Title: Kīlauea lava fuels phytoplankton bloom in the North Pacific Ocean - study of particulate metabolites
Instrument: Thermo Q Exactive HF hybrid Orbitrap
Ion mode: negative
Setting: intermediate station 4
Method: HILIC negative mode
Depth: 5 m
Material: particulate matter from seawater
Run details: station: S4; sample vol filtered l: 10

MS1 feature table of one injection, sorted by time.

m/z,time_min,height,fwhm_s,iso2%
208.9346,12.36,7.3e4,10,-
212.8726,12.36,5.8e4,13,-
194.9965,12.38,3.4e5,8,-
203.9916,12.38,3.3e5,6,-
202.0031,12.38,2.6e5,6,-
315.0692,12.38,1.4e5,5,-
161.0449,12.38,7.8e4,13,-
335.0991,12.39,2.7e5,8,-
244.0165,12.39,2.4e5,8,-
302.0071,12.39,9.1e4,5,-
219.9694,12.39,9.1e4,5,-
246.0140,12.39,9.0e4,5,-
245.0176,12.39,7.9e4,5,-
164.9388,12.39,7.0e4,15,-
259.9941,12.41,1.2e5,6,-
433.0760,12.41,1.1e5,12,-
259.0135,12.41,9.0e4,17,-
435.0738,12.41,8.2e4,8,-
103.9978,12.41,6.9e4,18,-
96.9535,12.41,6.6e4,5,-
256.2365,12.43,1.0e5,50,-
61.0041,12.43,8.8e4,6,-
377.0862,12.43,8.3e4,16,-
170.0276,12.44,4.3e4,8,-
388.1233,12.46,1.1e5,9,-
61.0020,12.47,3.0e5,11,-
391.1233,12.47,2.4e5,12,-
129.0548,12.47,7.7e4,35,-
411.0960,12.47,5.1e4,8,-
399.1552,12.50,2.3e5,10,-
341.1095,12.50,1.8e5,9,-
61.0086,12.50,1.0e5,56,-
84.0079,12.50,6.3e4,9,-
375.1191,12.52,3.5e5,10,-
192.9720,12.52,2.4e5,127,-
78.9579,12.52,1.2e5,21,-
311.8983,12.52,5.2e4,5,-
60.9739,12.53,1.1e5,26,-
111.0189,12.53,6.2e4,12,-
264.9430,12.55,9.3e4,13,-
160.0607,12.55,8.3e4,5,-
118.0403,12.55,4.8e4,8,-
110.9842,12.56,9.3e4,25,-
157.0003,12.56,6.6e4,48,-
114.9352,12.59,3.1e5,46,-
132.0292,12.59,3.0e5,4,-
429.1258,12.59,1.2e5,9,-
140.9647,12.59,9.4e4,110,-
61.0167,12.61,7.8e4,6,-
60.8695,12.62,2.9e5,6,-
117.0397,12.64,2.4e5,109,-
172.0096,12.64,1.9e5,7,-
222.9298,12.64,8.1e4,10,-
415.1467,12.64,6.2e4,7,-
175.0309,12.64,4.8e4,10,-
131.0340,12.67,2.2e5,14,-
61.0275,12.67,1.2e5,10,-
193.9730,12.67,5.3e4,19,-
88.0393,12.69,1.2e5,9,-
237.0618,12.69,9.9e4,7,-
170.9963,12.69,7.0e4,19,-
214.0803,12.70,2.6e5,66,-
170.8328,12.70,5.5e4,6,-
60.8694,12.72,2.8e5,8,-
132.0558,12.72,1.2e5,11,-
227.7385,12.72,1.1e5,31,-
218.9698,12.72,7.2e4,51,-
61.0269,12.73,1.7e5,41,-
133.0174,12.73,1.1e5,9,-
312.8971,12.73,8.0e4,20,-
87.0076,12.73,6.7e4,7,-
111.0189,12.73,4.4e4,5,-
60.9743,12.75,1.1e5,20,-
84.0079,12.75,7.3e4,12,-
161.0450,12.76,1.3e5,7,-
61.0168,12.76,9.7e4,11,-
103.9979,12.76,9.2e4,20,-
60.9668,12.78,1.1e5,12,-
239.1402,12.78,5.1e4,9,-
83.0239,12.79,2.8e5,5,-
109.0397,12.79,1.6e5,28,-
103.0390,12.79,8.7e4,35,-
211.2818,12.79,5.2e4,7,-
110.9842,12.81,8.6e4,13,-
223.7980,12.81,5.5e4,10,-
61.0359,12.83,1.5e5,75,-
162.9761,12.83,9.6e4,76,-
193.9730,12.83,7.4e4,6,-
136.9786,12.83,4.8e4,9,-
71.0126,12.84,7.0e4,13,-
164.9388,12.84,6.6e4,15,-
84.0079,12.87,5.9e4,8,-
129.0548,12.87,5.7e4,9,-
318.8868,12.87,5.1e4,7,-
227.7397,12.89,1.2e5,50,-
171.1384,12.90,1.2e5,76,-
250.9632,12.90,6.7e4,7,-
61.0368,12.90,6.5e4,16,-
221.8008,12.90,6.3e4,10,-
228.9274,12.92,7.0e4,7,-
